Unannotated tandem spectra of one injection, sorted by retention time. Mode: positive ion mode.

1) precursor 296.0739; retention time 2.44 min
high [above 50% of base peak]: [296.0730]
mid [10-50%]: [268.0379 236.0452 168.0467 98.9254]
low [below 10%]: [269.0404 268.0795 237.0477 200.0426 180.0492 176.9562 150.9307 132.9183 116.9401]

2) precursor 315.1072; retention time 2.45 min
high [above 50% of base peak]: [149.0214]
mid [10-50%]: [104.9846 98.9252]
low [below 10%]: [292.9714 274.9567 256.9393 240.0769 198.0622 172.9176 152.9660 150.0269 134.9515 116.9399 105.9880]

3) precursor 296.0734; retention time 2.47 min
high [above 50% of base peak]: [296.0734]
mid [10-50%]: [268.0395 236.0455 132.9160]
low [below 10%]: [292.9658 269.0419 268.0787 200.0415 194.9699 191.9409 168.0492 150.9313 116.9409 98.9262]

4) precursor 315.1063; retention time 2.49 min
high [above 50% of base peak]: [149.0215]
mid [10-50%]: [292.9698 104.9852 98.9246]
low [below 10%]: [274.9558 274.9304 272.1053 240.0792 198.0590 150.0268 116.9407 105.9871]

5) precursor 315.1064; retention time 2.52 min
high [above 50% of base peak]: [149.0210]
mid [10-50%]: [198.0608 150.0245 104.9854 98.9247]
low [below 10%]: [292.9710 274.9567 272.1073 269.0478 240.0803 134.9567 116.9382]

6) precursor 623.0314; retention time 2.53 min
high [above 50% of base peak]: [623.0321 540.0029]
mid [10-50%]: [558.0148 477.9835 475.9873 455.9807 415.9623 413.9668 393.9599]
low [below 10%]: [541.0049 457.9781 351.9461 331.9393 289.9250]

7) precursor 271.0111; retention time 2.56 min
high [above 50% of base peak]: [155.9743 107.9967]
mid [10-50%]: [115.9820 91.9976]
low [below 10%]: [156.9773 110.0127 109.0004 79.9932]

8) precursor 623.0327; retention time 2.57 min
high [above 50% of base peak]: [623.0329 540.0035]
mid [10-50%]: [558.0148 477.9831 475.9896 455.9811 415.9630 413.9666 393.9602]
low [below 10%]: [541.0048 457.9767 351.9458 331.9371 289.9239]

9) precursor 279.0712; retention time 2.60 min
high [above 50% of base peak]: [204.0144 155.9741 124.0431 107.9967]
mid [10-50%]: [279.0714 213.0859 186.0014 91.9977]
low [below 10%]: [205.0162 125.0457 123.0340 122.0272 110.0124 109.0005]

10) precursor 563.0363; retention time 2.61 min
high [above 50% of base peak]: [292.9952]
mid [10-50%]: [362.9973 344.9868 293.9963 279.0717 271.0101 155.9745]
low [below 10%]: [326.9784 311.0083 308.9644 294.9933 204.0141 107.9953]

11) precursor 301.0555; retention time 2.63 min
high [above 50% of base peak]: [301.0558]
mid [10-50%]: [225.9989 145.0223 107.9967]
low [below 10%]: [289.9979 253.9766 231.9685 214.9955 213.9579 198.0227 196.9816 180.0104 146.0301 98.9241]

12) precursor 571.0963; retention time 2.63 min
high [above 50% of base peak]: [301.0554]
mid [10-50%]: [302.0587 292.9960 279.0713]
low [below 10%]: [362.9987 344.9842 303.0533 204.0141]

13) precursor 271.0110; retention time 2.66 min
high [above 50% of base peak]: [155.9741 107.9967]
mid [10-50%]: [115.9820 91.9976]
low [below 10%]: [157.9706 156.9783 110.0124 109.0001 64.9782]

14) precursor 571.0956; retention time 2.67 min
high [above 50% of base peak]: [301.0554]
mid [10-50%]: [302.0579 292.9954]
low [below 10%]: [362.9984 344.9856 303.0525 279.0719]

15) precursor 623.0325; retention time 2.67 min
high [above 50% of base peak]: [623.0325 540.0023]
mid [10-50%]: [558.0120 541.0040 477.9820 475.9876 455.9788 415.9624 413.9667 393.9598]
low [below 10%]: [457.9742 351.9473 331.9380 289.9237]

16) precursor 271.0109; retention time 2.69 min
high [above 50% of base peak]: [155.9742 107.9966]
mid [10-50%]: [115.9820 91.9974]
low [below 10%]: [156.9775 110.0127 109.0005]

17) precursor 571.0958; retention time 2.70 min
high [above 50% of base peak]: [301.0551]
mid [10-50%]: [302.0584 292.9951]
low [below 10%]: [303.0543 279.0705 225.9997]

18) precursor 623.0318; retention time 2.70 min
high [above 50% of base peak]: [623.0325 540.0027]
mid [10-50%]: [558.0140 477.9833 475.9877 455.9805 413.9667 393.9608]
low [below 10%]: [541.0058 415.9640 353.9406 351.9476 331.9385 289.9221]

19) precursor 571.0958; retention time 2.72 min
high [above 50% of base peak]: [301.0552]
mid [10-50%]: [302.0591 292.9964]
low [below 10%]: [362.9957 303.0582 295.0976 279.0734]

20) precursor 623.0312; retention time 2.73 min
high [above 50% of base peak]: [623.0323 540.0031]
mid [10-50%]: [558.0139 477.9834 475.9869 455.9803 393.9603]
low [below 10%]: [541.0061 457.9793 415.9633 413.9682 351.9469 331.9381 289.9239]

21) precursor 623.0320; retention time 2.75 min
high [above 50% of base peak]: [623.0323 540.0032]
mid [10-50%]: [558.0139 541.0068 477.9836 475.9880 455.9804 393.9607]
low [below 10%]: [457.9772 415.9630 413.9671 351.9470 331.9422 289.9261]

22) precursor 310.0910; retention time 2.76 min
high [above 50% of base peak]: [310.0915 282.0566 238.0611]
mid [10-50%]: [283.0612 239.0640 210.0616 210.0269]
low [below 10%]: [211.0628 211.0281 183.0306 182.0280]

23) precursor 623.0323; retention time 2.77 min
high [above 50% of base peak]: [623.0324 540.0027]
mid [10-50%]: [558.0145 477.9836 475.9872 455.9803 415.9666 393.9601]
low [below 10%]: [541.0064 478.9822 413.9676 351.9453 331.9374 289.9244]

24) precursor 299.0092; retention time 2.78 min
high [above 50% of base peak]: [238.0617 148.0127 119.9997]
mid [10-50%]: [292.9644 270.0922 210.0256 183.9745 135.9986 116.9401 115.9814 107.9970 98.9252 92.9820 91.9980]

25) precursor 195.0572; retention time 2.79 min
high [above 50% of base peak]: [138.0260]
mid [10-50%]: [195.0582 150.9308 142.9145 132.9168 122.9992 110.0238 90.8955]
low [below 10%]: [173.9523 111.9365 108.9114 104.9858 83.0064 72.8795]

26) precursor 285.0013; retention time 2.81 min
high [above 50% of base peak]: [155.9742 107.9967]
mid [10-50%]: [91.9976]
low [below 10%]: [156.9774 129.9739 110.0127 109.0006 79.9948]

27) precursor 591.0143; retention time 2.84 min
high [above 50% of base peak]: [306.9857]
mid [10-50%]: [308.9829 307.9877 155.9741]
low [below 10%]: [376.9887 358.9772 285.0009]

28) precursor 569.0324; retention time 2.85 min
high [above 50% of base peak]: [285.0014 155.9742]
mid [10-50%]: [286.9987]
low [below 10%]: [286.0041 157.9712 156.9773 107.9966]

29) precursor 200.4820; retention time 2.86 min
high [above 50% of base peak]: [98.9251]
mid [10-50%]: [185.9425 155.9744 134.9545 116.9403 107.9972]
low [below 10%]: [176.9445 152.9697 107.0132]

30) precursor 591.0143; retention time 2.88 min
high [above 50% of base peak]: [306.9859]
mid [10-50%]: [308.9820 307.9878]
low [below 10%]: [376.9881 358.9752 285.0030 155.9746]

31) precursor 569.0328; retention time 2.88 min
high [above 50% of base peak]: [285.0014 155.9742]
mid [10-50%]: [286.9995 107.9969]
low [below 10%]: [286.0042 157.9713 156.9777]

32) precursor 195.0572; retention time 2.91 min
high [above 50% of base peak]: [150.9302 138.0257 132.9166]
mid [10-50%]: [195.0578 142.9144 122.9976 110.0243 90.8953 70.8993]
low [below 10%]: [155.9374 111.9393 91.9998 83.0041 72.8792]

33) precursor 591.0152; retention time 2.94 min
high [above 50% of base peak]: [306.9863]
mid [10-50%]: [308.9837 307.9904 155.9736]
low [below 10%]: [376.9881 360.9740 358.9760 309.9863 286.9988 285.0035 107.9984]

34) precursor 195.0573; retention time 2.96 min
high [above 50% of base peak]: [138.0255]
mid [10-50%]: [195.0562 150.9308 132.9154 122.9974 110.0244]
low [below 10%]: [168.9424 142.9143 139.0287 108.9928 108.9098 83.0051 72.8795 70.9009]

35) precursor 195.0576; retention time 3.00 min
high [above 50% of base peak]: [138.0254]
mid [10-50%]: [195.0563 150.9313 132.9166 122.9985 110.0230]
low [below 10%]: [173.9508 168.9392 155.9356 142.9140 139.0283 90.8949 83.0062 70.9000]

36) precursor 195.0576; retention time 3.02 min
high [above 50% of base peak]: [138.0251]
mid [10-50%]: [195.0578 150.9308 142.9132 132.9157 110.0237 90.8946 83.0068 72.8790]
low [below 10%]: [155.9378 130.9218 122.9984 108.9112 70.9006]

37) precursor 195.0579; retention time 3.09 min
high [above 50% of base peak]: [138.0250]
mid [10-50%]: [195.0574 150.9306 132.9164 122.9979 110.0237 72.8801]
low [below 10%]: [155.9349 148.9365 142.9154 130.9268 123.9986 111.0078 90.8951]

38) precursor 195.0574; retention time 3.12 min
high [above 50% of base peak]: [138.0257]
mid [10-50%]: [195.0584 150.9305 142.9139 132.9165 122.9984 110.0247 90.8952 72.8801 70.8992]
low [below 10%]: [168.9458 139.0252 111.9391 108.9934]

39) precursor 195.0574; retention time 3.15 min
high [above 50% of base peak]: [138.0250]
mid [10-50%]: [195.0575 150.9308 142.9141 132.9158 122.9985 110.0234 90.8966 72.8793]
low [below 10%]: [168.9424 130.9222 108.9104 100.8936 83.0064]

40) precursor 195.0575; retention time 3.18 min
high [above 50% of base peak]: [138.0255]
mid [10-50%]: [195.0585 150.9321 142.9126 132.9160 122.9980 110.0246 70.8986]
low [below 10%]: [168.9435 139.0266 130.9224 90.8958 83.0068 72.8792]

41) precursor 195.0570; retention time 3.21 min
high [above 50% of base peak]: [138.0251]
mid [10-50%]: [195.0564 150.9303 142.9133 132.9170 122.9984 110.0231 90.8946 72.8799]
low [below 10%]: [155.9354 139.0271 111.9379 83.0062 70.9007]

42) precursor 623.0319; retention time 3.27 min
high [above 50% of base peak]: [623.0323 540.0030]
mid [10-50%]: [558.0134 541.0060 477.9845 475.9891 455.9799 413.9655 393.9601]
low [below 10%]: [457.9731 415.9642 351.9473 331.9398 289.9239]

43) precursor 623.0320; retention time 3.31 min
high [above 50% of base peak]: [623.0317 540.0034]
mid [10-50%]: [558.0150 477.9834 475.9868 455.9796 415.9630 413.9667 393.9596]
low [below 10%]: [541.0035 457.9761 351.9459 331.9382 289.9242]

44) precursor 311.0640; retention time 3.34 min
high [above 50% of base peak]: [156.0396]
mid [10-50%]: [311.0638 245.0795 155.9742 154.0235 107.9967]
low [below 10%]: [230.0545 217.9957 173.0241 157.0422 155.0312 141.0133 127.0073 91.9976]

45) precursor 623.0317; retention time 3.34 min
high [above 50% of base peak]: [623.0328 540.0031 311.0641]
mid [10-50%]: [558.0137 477.9822 475.9877 455.9809 393.9591 312.0677]
low [below 10%]: [541.0079 415.9623 413.9666 331.9390 156.0391]

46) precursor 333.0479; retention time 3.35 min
high [above 50% of base peak]: [333.0480]
mid [10-50%]: [149.0211]
low [below 10%]: [331.1904 312.0649 311.0620 226.9420 177.0177 157.0455 156.9792 156.0407 155.9729 107.9975 104.9856 98.9267]

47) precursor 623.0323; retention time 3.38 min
high [above 50% of base peak]: [623.0323 540.0035 311.0640]
mid [10-50%]: [558.0139 477.9822 475.9880 455.9800 393.9605 312.0675]
low [below 10%]: [541.0049 415.9637 413.9669 156.0392 155.9748]

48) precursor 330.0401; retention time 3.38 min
high [above 50% of base peak]: [149.0210]
mid [10-50%]: [330.0434 311.0647 245.0761 177.0176 156.0414 155.9756 150.9321 107.9985 104.9833]
low [below 10%]: [312.0665 306.0515 285.0730 247.0664]

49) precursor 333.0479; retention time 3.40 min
high [above 50% of base peak]: [333.0469 149.0216]
mid [10-50%]: [156.0388 104.9851]
low [below 10%]: [292.9732 274.9546 165.0311 152.9624 134.9547 110.0241 107.9978 98.9248]

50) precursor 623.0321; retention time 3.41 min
high [above 50% of base peak]: [623.0325 540.0032 311.0639]
mid [10-50%]: [558.0139 477.9850 475.9875 455.9802 415.9628 393.9594 312.0676]
low [below 10%]: [541.0071 413.9670 331.9386 156.0402]

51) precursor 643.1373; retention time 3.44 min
high [above 50% of base peak]: [333.0475]
mid [10-50%]: [337.0915 334.0473]
low [below 10%]: [355.0333 335.0460]

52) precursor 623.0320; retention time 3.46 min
high [above 50% of base peak]: [623.0325 540.0027]
mid [10-50%]: [558.0139 477.9843 475.9870 455.9801 415.9650 413.9672 393.9603]
low [below 10%]: [541.0049 457.9800 351.9461 331.9367 289.9253]

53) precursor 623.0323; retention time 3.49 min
high [above 50% of base peak]: [623.0323 540.0032]
mid [10-50%]: [558.0127 477.9838 475.9886 455.9813 415.9634 413.9682 393.9593]
low [below 10%]: [541.0070 351.9470 333.9361 331.9391 289.9242]

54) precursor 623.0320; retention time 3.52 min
high [above 50% of base peak]: [623.0323 540.0024]
mid [10-50%]: [558.0145 477.9831 475.9883 455.9798 415.9635 413.9678 393.9602]
low [below 10%]: [541.0051 457.9753 351.9456 331.9386 289.9238]

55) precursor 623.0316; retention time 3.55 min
high [above 50% of base peak]: [623.0319 540.0027]
mid [10-50%]: [558.0137 477.9833 475.9875 455.9792 415.9643 413.9687 393.9594]
low [below 10%]: [541.0078 457.9739 351.9456 331.9387 289.9240]

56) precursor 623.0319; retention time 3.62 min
high [above 50% of base peak]: [623.0325 540.0029]
mid [10-50%]: [558.0148 477.9833 475.9882 455.9805 415.9631 413.9678 393.9583 331.9376]
low [below 10%]: [541.0051 457.9735 353.9422 351.9462]

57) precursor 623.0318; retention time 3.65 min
high [above 50% of base peak]: [623.0330 540.0033]
mid [10-50%]: [558.0143 477.9834 475.9880 455.9785 415.9640 393.9590]
low [below 10%]: [541.0061 413.9673 353.9406 351.9460 331.9380 289.9235]

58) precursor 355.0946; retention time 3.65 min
high [above 50% of base peak]: [305.0527 259.0966]
mid [10-50%]: [306.0555 257.0803 244.0706 243.0639 242.0673 229.0467 200.0500 186.0336 174.0685 168.0407 155.9723 107.9973]

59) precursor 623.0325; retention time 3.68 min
high [above 50% of base peak]: [623.0329 540.0035]
mid [10-50%]: [558.0136 541.0029 477.9835 475.9861 455.9809 415.9630 413.9677 393.9618]
low [below 10%]: [457.9739 351.9462 331.9389 289.9263]

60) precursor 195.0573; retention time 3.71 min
high [above 50% of base peak]: [138.0253]
mid [10-50%]: [195.0572 150.9300 142.9159 139.0289 132.9174 122.9995 110.0250]
low [below 10%]: [140.9170 130.9217 129.9518 108.9905 83.0070 72.8781]

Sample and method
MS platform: impact HD
Run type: pooled QC
Project: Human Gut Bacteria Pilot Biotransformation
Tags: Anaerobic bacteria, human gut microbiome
